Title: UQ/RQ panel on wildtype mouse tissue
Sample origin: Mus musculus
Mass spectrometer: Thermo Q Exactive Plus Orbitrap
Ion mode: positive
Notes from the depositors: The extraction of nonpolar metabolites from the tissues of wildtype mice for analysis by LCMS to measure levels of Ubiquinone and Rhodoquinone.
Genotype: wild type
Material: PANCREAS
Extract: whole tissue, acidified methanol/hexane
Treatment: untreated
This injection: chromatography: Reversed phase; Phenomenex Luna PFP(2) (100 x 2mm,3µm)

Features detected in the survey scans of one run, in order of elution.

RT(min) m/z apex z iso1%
10.44 890.637 2.8e4 - -
10.44 908.525 2.0e4 - -
10.44 839.562 1.8e4 - -
10.44 828.528 2.1e4 - -
10.45 815.700 4.1e4 - -
10.45 892.647 1.6e4 - -
10.45 798.584 1.8e4 - -
10.45 891.629 1.6e4 - -
10.45 872.476 1.5e4 - -
10.46 850.479 2.8e4 - -
10.46 839.550 2.5e4 - -
10.46 844.465 1.7e4 - -
10.46 861.549 4.7e4 - -
10.46 824.469 2.3e4 - -
10.46 820.459 1.7e4 - -
10.46 822.450 1.6e4 - -
10.47 815.691 3.9e4 - -
10.47 939.469 2.0e4 - -
10.47 691.511 4.1e4 - -
10.47 858.518 2.9e4 - -
10.47 800.634 2.1e4 - -
10.47 851.490 1.7e4 - -
10.47 884.524 2.4e4 - -
10.47 848.453 2.4e4 - -
10.48 828.538 2.7e4 - -
10.48 852.551 1.9e4 - -
10.48 879.579 2.5e4 - -
10.48 864.585 1.6e4 - -
10.49 858.509 3.1e4 - -
10.49 801.677 2.1e4 - -
10.49 779.569 2.1e4 - -
10.49 840.441 2.1e4 - -
10.49 928.581 1.9e4 - -
10.49 731.589 1.8e4 - -
10.49 839.561 1.7e4 - -
10.49 798.591 1.7e4 - -
10.49 843.670 1.6e4 - -
10.50 862.547 2.7e4 - -
10.50 867.479 1.7e4 - -
10.50 884.520 2.5e4 - -
10.50 766.250 2.3e4 - -
10.50 940.488 1.6e4 - -
10.50 992.485 1.6e4 - -
10.51 908.530 2.0e4 - -
10.51 798.582 1.7e4 - -
10.51 650.519 1.9e4 - -
10.53 848.467 1.7e4 - -
10.53 884.527 2.4e4 - -
10.53 779.556 1.8e4 - -
10.53 912.564 1.6e4 - -
10.53 802.474 1.6e4 - -
10.53 782.272 1.6e4 - -
10.54 721.561 1.6e4 - -
10.54 828.547 2.2e4 - -
10.54 801.670 1.7e4 - -
10.54 851.492 1.5e4 - -
10.55 630.545 3.0e4 - -
10.56 763.503 4.5e4 - -
10.56 907.523 3.3e4 1 58
10.56 779.569 2.4e4 - -
10.56 866.474 2.2e4 - -
10.56 856.488 1.7e4 - -
10.56 731.588 1.6e4 - -
10.56 878.582 4.8e4 - -
10.56 835.625 3.6e4 - -
10.56 705.583 3.4e4 - -
10.56 839.547 2.4e4 - -
10.56 779.556 1.8e4 - -
10.56 864.576 1.5e4 - -
10.57 880.608 3.2e4 - -
10.57 795.574 2.0e4 - -
10.57 680.480 1.8e4 - -
10.58 839.563 2.1e4 - -
10.58 798.582 1.6e4 - -
10.59 736.580 4.2e4 - -
10.59 828.545 2.7e4 - -
10.59 862.543 2.5e4 - -
10.59 839.549 2.3e4 - -
10.59 880.587 2.4e4 - -
10.59 830.552 1.7e4 - -
10.60 912.562 1.6e4 - -
10.60 890.617 2.6e4 - -
10.60 795.568 2.4e4 - -
10.60 766.828 2.3e4 - -
10.60 778.576 5.2e4 - -
10.60 815.697 4.2e4 - -
10.60 779.558 3.0e4 - -
10.60 740.797 1.5e4 - -
10.60 881.493 2.0e4 - -
10.61 879.572 1.9e4 - -
10.61 833.592 3.0e4 - -
10.61 773.600 2.5e4 - -
10.61 852.535 1.7e4 - -
10.62 835.629 3.4e4 - -
10.62 858.503 2.6e4 - -
10.62 839.564 1.7e4 - -
10.62 923.491 1.6e4 - -
10.62 862.550 2.2e4 - -
10.62 822.596 1.7e4 - -
10.62 779.571 2.5e4 - -
